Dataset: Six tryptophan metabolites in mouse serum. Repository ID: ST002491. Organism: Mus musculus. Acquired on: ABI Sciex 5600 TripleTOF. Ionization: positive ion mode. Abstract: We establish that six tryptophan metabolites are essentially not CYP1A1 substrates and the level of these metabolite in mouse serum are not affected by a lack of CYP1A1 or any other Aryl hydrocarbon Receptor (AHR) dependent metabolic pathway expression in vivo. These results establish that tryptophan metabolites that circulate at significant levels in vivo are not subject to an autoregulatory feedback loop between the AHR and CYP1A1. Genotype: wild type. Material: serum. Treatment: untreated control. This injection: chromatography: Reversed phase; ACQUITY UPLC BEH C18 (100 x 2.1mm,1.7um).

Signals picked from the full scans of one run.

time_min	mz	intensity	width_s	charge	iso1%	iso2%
3.92	490.3057	1.4e2	26	-	-	-
3.92	155.0020	1.4e2	19	-	-	-
3.92	211.0586	1.2e2	31	-	-	-
3.92	111.0096	1.2e2	26	-	-	-
3.96	171.0637	3.1e2	17	-	-	-
3.96	145.9531	1.2e2	14	-	-	-
4.00	820.8670	5.7e2	14	1	49	-
4.00	131.9673	1.7e2	48	-	-	-
4.00	123.0433	1.2e2	14	-	-	-
4.04	484.3532	5.4e2	12	-	-	-
4.04	84.9595	3.3e2	185	-	-	-
4.04	412.2928	2.5e2	10	-	-	-
4.04	287.1464	2.3e2	62	-	-	-
4.04	195.9123	2.2e2	43	-	-	-
4.04	194.1181	2.2e2	116	-	-	-
4.04	518.2980	1.7e2	19	-	-	-
4.04	547.9144	1.3e2	19	-	-	-
4.08	343.1730	7.0e2	249	-	-	-
4.08	511.3483	4.6e2	26	-	-	-
4.08	415.2335	3.3e2	24	-	-	-
4.08	605.3889	3.1e2	33	-	-	-
4.08	302.1641	3.0e2	19	-	-	-
4.08	448.2974	2.6e2	29	-	-	-
4.08	279.0950	2.6e2	21	-	-	-
4.08	487.2879	2.2e2	29	-	-	-
4.08	561.3257	2.0e2	17	-	-	-
4.08	299.1107	1.7e2	40	-	-	-
4.12	255.0590	9.2e2	21	-	-	-
4.12	489.3020	6.5e2	17	-	-	-
4.12	163.0345	5.4e2	7	-	-	-
4.12	503.3222	3.1e2	17	-	-	-
4.12	542.3932	2.7e2	24	-	-	-
4.12	275.1631	2.4e2	17	-	-	-
4.12	341.0938	2.1e2	19	-	-	-
4.12	137.9636	1.8e2	10	-	-	-
4.12	476.2913	1.3e2	21	-	-	-
4.12	83.9405	1.1e2	19	-	-	-
4.16	113.9631	7.1e2	266	-	-	-
4.16	304.1509	6.2e2	14	1	21	-
4.20	55.0109	2.2e2	24	-	-	-
4.20	269.1352	1.9e2	24	-	-	-
4.24	177.9496	1.8e2	14	-	-	-
4.24	295.0894	1.7e2	14	-	-	-
4.24	193.1224	9.5e1	14	-	-	-
4.24	87.9244	8.2e1	14	-	-	-
4.24	301.0773	7.9e1	17	-	-	-
4.24	255.0844	7.9e1	12	-	-	-
4.28	269.1383	3.5e2	31	-	-	-
4.28	396.2635	3.5e2	10	-	-	-
4.28	100.9574	3.1e2	12	-	-	-
4.28	272.1560	2.8e2	14	-	-	-
4.28	67.0216	2.7e2	204	-	-	-
4.28	153.0539	2.6e2	14	-	-	-
4.28	289.2014	2.5e2	12	-	-	-
4.28	182.9867	2.4e2	52	-	-	-
4.28	210.9305	2.3e2	17	-	-	-
4.28	291.9524	2.0e2	14	-	-	-
4.28	149.0229	2.0e2	21	-	-	-
4.28	53.8448	1.8e2	33	-	-	-
4.28	179.0687	1.7e2	19	-	-	-
4.28	512.3500	1.7e2	31	-	-	-
4.28	195.1012	1.6e2	12	-	-	-
4.28	185.9238	1.5e2	21	-	-	-
4.28	161.0128	1.5e2	45	-	-	-
4.28	139.9632	1.5e2	74	-	-	-
4.28	366.2512	1.4e2	10	-	-	-
4.28	56.9647	1.4e2	114	-	-	-
4.28	161.0958	1.4e2	50	-	-	-
4.28	327.1395	1.1e2	17	-	-	-
4.28	73.9449	9.8e1	100	-	-	-
4.28	244.1241	8.7e1	19	-	-	-
4.32	239.0894	1.2e3	10	-	-	-
4.32	275.1110	2.4e2	12	-	-	-
4.32	275.8901	9.8e1	12	-	-	-
4.32	121.9693	6.5e1	14	-	-	-
4.36	128.9506	3.1e2	230	-	-	-
4.40	315.1441	1.6e2	36	-	-	-
4.44	289.1242	4.3e2	19	-	-	-
4.44	330.1977	2.0e2	62	-	-	-
4.48	190.0496	1.1e3	7	-	-	-
4.48	409.2805	7.5e2	21	1	26	-
4.48	597.3845	3.6e2	12	-	-	-
4.48	355.0718	3.5e2	26	-	-	-
4.48	327.1796	3.3e2	17	-	-	-
4.48	218.9706	3.0e2	10	-	-	-
4.48	171.1009	2.6e2	10	-	-	-
4.48	279.0309	2.4e2	10	-	-	-
4.48	259.1155	1.7e2	17	-	-	-
4.48	294.1974	1.7e2	17	-	-	-
4.48	139.9869	1.5e2	24	-	-	-
4.48	187.9250	1.5e2	21	-	-	-
4.48	140.9973	1.4e2	33	-	-	-
4.48	373.1846	1.4e2	33	-	-	-
4.48	185.1150	1.3e2	29	-	-	-
4.48	119.0870	1.1e2	43	-	-	-
4.48	299.1829	8.6e1	21	-	-	-
4.52	244.1202	3.2e2	10	-	-	-
4.52	201.0732	2.8e2	14	-	-	-
4.52	279.1804	2.4e2	50	-	-	-
4.52	181.0849	2.0e2	38	-	-	-
4.52	495.3188	1.8e2	50	-	-	-
4.52	80.0498	1.2e2	26	-	-	-
4.52	506.3382	1.2e2	24	-	-	-
4.52	89.5067	1.0e2	52	-	-	-
4.52	148.9322	8.1e1	24	-	-	-
4.56	445.1177	3.4e2	17	-	-	-
4.56	313.1406	2.4e2	33	-	-	-
4.56	372.1023	1.9e2	38	-	-	-
4.56	385.2214	1.9e2	24	-	-	-
4.56	158.1537	1.9e2	21	-	-	-
4.56	599.4395	1.7e2	19	-	-	-
4.56	258.1412	1.6e2	48	-	-	-
4.56	300.1519	1.1e2	38	-	-	-
4.56	327.0816	9.9e1	29	-	-	-
4.56	280.0943	8.6e1	21	-	-	-
4.56	56.9423	7.3e1	48	-	-	-
4.60	223.9891	9.1e1	43	-	-	-
4.63	137.0595	9.3e2	12	-	-	-
4.63	155.0702	7.5e2	10	-	-	-
4.63	541.3956	3.4e2	26	-	-	-
4.63	359.1324	3.4e2	12	-	-	-
4.63	570.3902	2.6e2	14	-	-	-
4.63	127.0751	2.2e2	21	-	-	-
4.63	487.2871	2.2e2	12	-	-	-
4.63	360.2075	2.1e2	7	-	-	-
4.63	287.1495	1.9e2	21	-	-	-
4.63	437.2744	1.6e2	29	-	-	-
4.63	490.3076	1.2e2	31	-	-	-
4.63	225.1084	9.5e1	12	-	-	-
4.63	108.9603	8.9e1	26	-	-	-
4.67	140.0676	7.7e2	24	-	-	-
4.67	182.0790	7.1e2	12	-	-	-
4.67	426.1989	6.2e2	7	-	-	-
4.67	413.2659	4.9e2	10	1	43	-
4.67	141.0907	4.3e2	14	-	-	-
4.67	387.1985	4.2e2	10	-	-	-
4.67	821.3692	4.0e2	14	-	-	-
4.67	308.0865	3.3e2	59	-	-	-
4.67	496.3378	2.7e2	24	-	-	-
4.67	279.1832	2.5e2	17	-	-	-
4.67	258.8862	1.9e2	45	-	-	-
4.67	348.0709	1.8e2	43	-	-	-
4.67	344.1757	1.3e2	21	-	-	-
4.67	241.0697	1.1e2	31	-	-	-
4.75	210.9305	1.2e2	14	-	-	-
4.79	316.1784	3.7e2	14	-	-	-
4.83	365.0853	7.8e2	10	-	-	-
4.83	293.1961	4.4e2	43	-	-	-
4.83	153.0905	2.3e2	19	-	-	-
4.83	512.3452	1.8e2	24	-	-	-
4.83	212.0931	1.6e2	19	-	-	-
4.83	187.9228	1.1e2	38	-	-	-
4.83	561.3600	9.9e1	24	-	-	-
4.83	185.9240	9.9e1	31	-	-	-
4.83	314.9041	6.1e1	19	-	-	-
4.87	213.0740	1.5e3	10	-	-	-
4.87	173.0800	8.9e2	10	-	-	-
4.87	257.9805	5.9e2	12	-	-	-
4.87	292.9905	5.3e2	12	-	-	-
4.87	134.0598	4.8e2	12	-	-	-
4.87	232.9768	4.0e2	14	-	-	-
4.87	132.0442	3.4e2	12	-	-	-
4.87	216.1287	3.2e2	10	-	-	-
4.87	627.4322	3.0e2	48	-	-	-
4.87	314.1677	2.6e2	10	-	-	-
4.87	286.1310	2.5e2	7	-	-	-
4.87	257.0997	2.4e2	17	-	-	-
4.87	233.9817	2.4e2	12	-	-	-
4.87	61.0072	2.4e2	29	-	-	-
4.87	542.3899	2.0e2	31	-	-	-
4.87	415.2329	1.7e2	19	-	-	-
4.87	184.0579	1.6e2	17	-	-	-
4.87	473.2744	1.6e2	17	-	-	-
4.87	193.0832	1.5e2	12	-	-	-
4.87	318.0405	1.5e2	12	-	-	-
4.87	125.9629	1.4e2	14	-	-	-
4.87	382.2806	1.3e2	12	-	-	-
4.87	177.9491	1.1e2	21	-	-	-
4.87	225.0740	1.1e2	17	-	-	-
4.87	109.9434	1.1e2	12	-	-	-
4.87	201.9566	1.0e2	17	-	-	-
4.91	308.9636	3.7e2	17	-	-	-
4.91	277.0130	1.9e2	14	-	-	-
4.91	111.0090	6.3e1	14	-	-	-
4.91	108.0805	4.2e1	14	-	-	-
4.95	390.1875	1.1e3	14	-	-	-
4.95	431.2287	5.5e1	14	-	-	-
4.99	55.0080	2.7e2	74	-	-	-
4.99	223.0938	1.0e2	26	-	-	-
5.03	55.0103	2.6e2	26	-	-	-
5.03	496.3406	2.4e2	26	-	-	-
5.03	155.1066	1.8e2	26	-	-	-
5.03	149.0235	1.4e2	52	-	-	-
5.03	234.9460	1.3e2	29	-	-	-
5.03	215.0907	1.3e2	29	-	-	-
5.03	259.1154	1.2e2	14	-	-	-
5.03	628.4315	1.1e2	36	-	-	-
5.07	274.1107	9.0e2	12	-	-	-
5.07	341.0919	4.9e2	12	-	-	-
5.07	195.1005	3.6e2	17	-	-	-
5.07	468.3244	3.3e2	14	-	-	-
5.07	327.1417	2.8e2	29	-	-	-
5.07	130.1587	2.8e2	40	-	-	-
5.07	384.2992	2.5e2	14	-	-	-
5.07	85.9415	1.8e2	14	-	-	-
5.07	501.2693	1.6e2	10	-	-	-
5.07	167.0695	1.5e2	48	-	-	-
5.07	225.1119	1.3e2	24	-	-	-
5.11	115.0751	3.7e2	17	-	-	-
5.11	274.1700	1.8e2	90	-	-	-
5.11	439.1001	1.3e2	17	-	-	-
5.11	119.0854	9.6e1	17	-	-	-
5.15	583.4027	5.1e2	17	-	-	-
5.15	821.8800	2.4e2	19	-	-	-
5.15	163.0765	2.4e2	62	-	-	-
5.15	663.4298	1.5e2	21	-	-	-
5.15	575.3431	1.5e2	14	-	-	-
5.15	558.4197	1.2e2	26	-	-	-
5.15	171.0640	1.2e2	36	-	-	-
5.15	649.4093	1.1e2	48	-	-	-
5.19	213.1100	1.4e3	112	1	17	-
5.19	253.1047	8.2e2	17	-	-	-
5.19	271.1157	7.1e2	12	-	-	-
5.19	231.1215	2.5e2	21	-	-	-
5.19	415.2287	1.9e2	52	-	-	-
5.19	369.1949	1.7e2	24	-	-	-
5.19	286.1358	1.5e2	14	-	-	-
5.19	99.9685	1.1e2	64	-	-	-
5.23	211.0945	8.7e2	12	-	-	-
5.23	171.1016	4.3e2	7	-	-	-
5.23	229.1036	1.4e2	38	-	-	-
5.23	80.0490	1.2e2	36	-	-	-
5.23	185.1150	1.1e2	12	-	-	-
5.23	137.9641	1.1e2	21	-	-	-
5.23	345.1870	8.9e1	12	-	-	-
5.23	84.9950	6.6e1	14	-	-	-
5.27	295.1295	7.8e2	7	-	-	-
5.27	287.1455	3.3e2	10	-	-	-
5.27	153.0893	3.1e2	10	-	-	-
5.27	195.9143	1.9e2	33	-	-	-
5.27	315.1460	1.9e2	12	-	-	-
5.27	142.9612	1.8e2	31	-	-	-
5.27	300.1492	1.7e2	19	-	-	-
5.27	177.9475	1.4e2	17	-	-	-
5.27	584.4066	1.2e2	31	-	-	-
5.27	111.0100	1.0e2	14	-	-	-
5.31	257.1000	1.5e3	7	-	-	-
5.31	217.1070	1.4e3	17	-	-	-
5.31	344.1787	1.3e2	24	-	-	-
5.39	332.2159	3.3e2	24	-	-	-
5.39	215.0897	1.8e2	45	-	-	-
5.43	401.2146	6.6e2	21	-	-	-
5.43	459.2575	6.0e2	24	-	-	-
5.43	525.3647	4.4e2	24	-	-	-
5.43	505.3346	4.0e2	50	-	-	-
5.43	89.9396	3.9e2	447	-	-	-
5.43	484.3500	3.8e2	24	-	-	-
5.43	258.8870	1.8e2	45	-	-	-
5.43	184.0588	1.7e2	45	-	-	-
5.43	241.8849	1.3e2	21	-	-	-
5.47	245.1365	9.0e2	12	-	-	-
5.47	359.2043	7.7e2	347	1	30	-
5.47	476.2938	6.0e2	24	-	-	-
5.47	207.0635	5.8e2	7	-	-	-
5.47	245.0999	4.2e2	7	-	-	-
5.47	358.1967	3.4e2	21	-	-	-
5.47	503.2813	3.2e2	14	-	-	-
5.47	374.2207	3.0e2	38	-	-	-
5.47	115.9633	2.7e2	83	-	-	-
5.47	372.0968	2.7e2	19	-	-	-
5.47	116.0709	2.4e2	26	-	-	-
5.47	553.3566	2.3e2	36	-	-	-
5.47	495.3143	1.8e2	24	-	-	-
5.51	258.0191	1.4e3	7	-	-	-
5.51	141.0909	5.9e2	7	-	-	-
5.51	470.3331	2.5e2	24	-	-	-
5.51	542.3950	2.1e2	43	-	-	-
5.51	599.4343	2.1e2	59	-	-	-
5.51	517.2990	2.0e2	45	-	-	-
5.55	468.3234	3.4e2	17	-	-	-
5.55	316.1817	3.2e2	36	-	-	-
5.55	171.0990	3.2e2	14	-	-	-
5.55	83.9965	2.7e2	45	-	-	-
5.55	258.1436	2.2e2	14	-	-	-
5.55	171.9929	2.1e2	33	-	-	-
5.55	297.1316	2.1e2	21	-	-	-
5.55	357.1523	1.3e2	38	-	-	-
5.55	62.0240	1.1e2	29	-	-	-
5.55	87.9249	8.3e1	21	-	-	-
5.59	410.2806	4.1e2	17	-	-	-
5.59	496.3385	3.2e2	21	-	-	-
5.59	361.2386	3.0e2	7	-	-	-
5.59	605.3861	3.0e2	26	-	-	-
5.59	454.3080	2.9e2	38	-	-	-
5.59	591.3705	2.6e2	24	-	-	-
5.59	390.2563	2.5e2	24	-	-	-
5.59	256.0805	1.9e2	26	-	-	-
5.59	108.9608	1.4e2	29	-	-	-
5.59	160.9637	1.3e2	33	-	-	-
5.59	299.1848	1.1e2	29	-	-	-
5.59	167.1061	1.1e2	24	-	-	-
5.62	188.0736	7.8e2	10	-	-	-
5.62	239.0885	4.0e2	14	-	-	-
5.62	313.9024	3.3e2	14	-	-	-
5.62	627.4323	3.2e2	12	-	-	-
5.62	641.4474	2.6e2	26	-	-	-
5.62	429.2454	2.5e2	43	-	-	-
5.62	269.1000	2.5e2	31	-	-	-
5.62	77.9976	2.1e2	24	-	-	-
5.62	473.2698	1.9e2	14	-	-	-
5.62	308.0832	1.6e2	24	-	-	-
5.62	185.1149	1.5e2	12	-	-	-
5.62	149.0221	1.4e2	26	-	-	-
5.62	379.2287	1.3e2	19	-	-	-
5.62	100.9563	1.3e2	36	-	-	-
5.62	289.1986	1.3e2	24	-	-	-
5.62	90.5067	1.1e2	26	-	-	-
5.66	126.9653	3.4e2	29	-	-	-
5.66	372.1043	2.4e2	36	-	-	-
5.66	310.2295	2.3e2	19	-	-	-
5.66	346.1960	1.8e2	21	-	-	-
5.66	500.3811	1.7e2	14	-	-	-
5.66	371.3152	1.5e2	33	-	-	-
5.66	139.9636	1.1e2	21	-	-	-
5.70	241.1048	1.7e3	10	-	-	-
5.70	183.1015	8.7e2	12	-	-	-
5.70	137.0955	3.4e2	12	-	-	-
5.70	201.1121	2.8e2	14	-	-	-
5.70	360.2097	2.5e2	19	-	-	-
5.70	575.3399	1.2e2	14	-	-	-
5.74	195.9113	1.5e2	26	-	-	-
5.74	225.1111	1.4e2	17	-	-	-
5.74	352.2386	1.4e2	12	-	-	-
5.74	345.1880	1.2e2	17	-	-	-
5.78	393.2098	1.7e3	7	-	-	-
5.78	321.1662	6.8e2	10	-	-	-
5.78	343.1379	6.8e2	12	-	-	-
5.78	91.0543	2.1e2	10	-	-	-
5.78	279.1797	1.9e2	17	-	-	-
5.78	341.0966	1.5e2	29	-	-	-
5.78	448.2961	1.5e2	26	-	-	-
5.78	403.2299	1.2e2	14	-	-	-
5.78	241.0713	1.1e2	19	-	-	-
5.78	129.0521	9.1e1	17	-	-	-
5.82	407.1901	4.2e2	10	-	-	-
5.82	368.2711	3.9e2	29	-	-	-
5.82	432.2647	3.8e2	12	-	-	-
5.82	426.3102	3.4e2	64	-	-	-
5.82	128.9695	3.0e2	43	-	-	-
5.82	275.8905	2.6e2	14	-	-	-
5.82	261.1311	2.5e2	29	-	-	-
5.82	194.1167	2.0e2	24	-	-	-
5.82	570.3914	1.7e2	17	-	-	-
5.82	127.0749	1.6e2	36	-	-	-
5.82	91.0134	1.6e2	7	-	-	-
5.82	258.1403	1.5e2	14	-	-	-
5.82	253.1796	1.4e2	24	-	-	-
5.82	373.1853	1.4e2	14	-	-	-
5.82	137.9637	1.3e2	14	-	-	-
5.82	140.9603	1.1e2	14	-	-	-
5.82	423.2595	7.3e1	14	-	-	-
5.86	330.1974	1.2e2	10	-	-	-
5.90	271.1155	1.4e3	12	-	-	-
5.94	596.3404	1.9e2	10	-	-	-
5.98	367.2695	7.0e2	126	-	-	-
5.98	289.1639	6.2e2	17	-	-	-
5.98	335.1258	5.6e2	219	-	-	-
5.98	302.1975	5.6e2	7	-	-	-
5.98	283.1166	4.1e2	24	-	-	-
5.98	69.0129	1.5e2	26	-	-	-
6.02	245.1388	1.3e3	14	-	-	-
6.02	316.0613	6.4e2	19	-	-	-
6.02	425.3112	6.2e2	292	-	-	-
6.02	613.1636	4.7e2	14	-	-	-
6.02	125.9857	2.9e2	119	-	-	-
6.06	301.1624	1.4e3	43	-	-	-
6.06	267.1199	6.5e2	21	-	-	-
6.06	279.0957	4.0e2	21	-	-	-
6.06	373.1012	3.1e2	19	-	-	-
6.06	294.1959	3.1e2	19	-	-	-
6.06	82.0147	2.4e2	17	-	-	-
6.10	236.9398	4.3e2	14	-	-	-
6.10	159.9632	3.9e2	21	-	-	-
6.10	114.9708	3.7e2	17	-	-	-
6.10	217.1055	3.5e2	29	-	-	-
6.10	181.0838	3.4e2	19	-	-	-
6.10	379.2370	3.1e2	19	-	-	-
6.10	265.1064	2.2e2	24	-	-	-
6.10	235.0963	2.0e2	36	-	-	-
6.10	231.1591	1.6e2	45	-	-	-
6.14	563.3757	5.0e2	19	-	-	-
6.14	512.3434	2.7e2	31	-	-	-
6.18	225.1102	1.2e3	7	-	-	-
6.18	499.2898	3.6e2	19	-	-	-
6.22	358.1999	3.0e2	43	-	-	-
6.22	410.2812	2.1e2	24	-	-	-
6.22	415.2308	2.0e2	31	-	-	-
6.22	259.1154	1.0e2	17	-	-	-
6.26	246.1406	8.7e2	7	-	-	-
6.26	387.1995	2.8e2	43	-	-	-
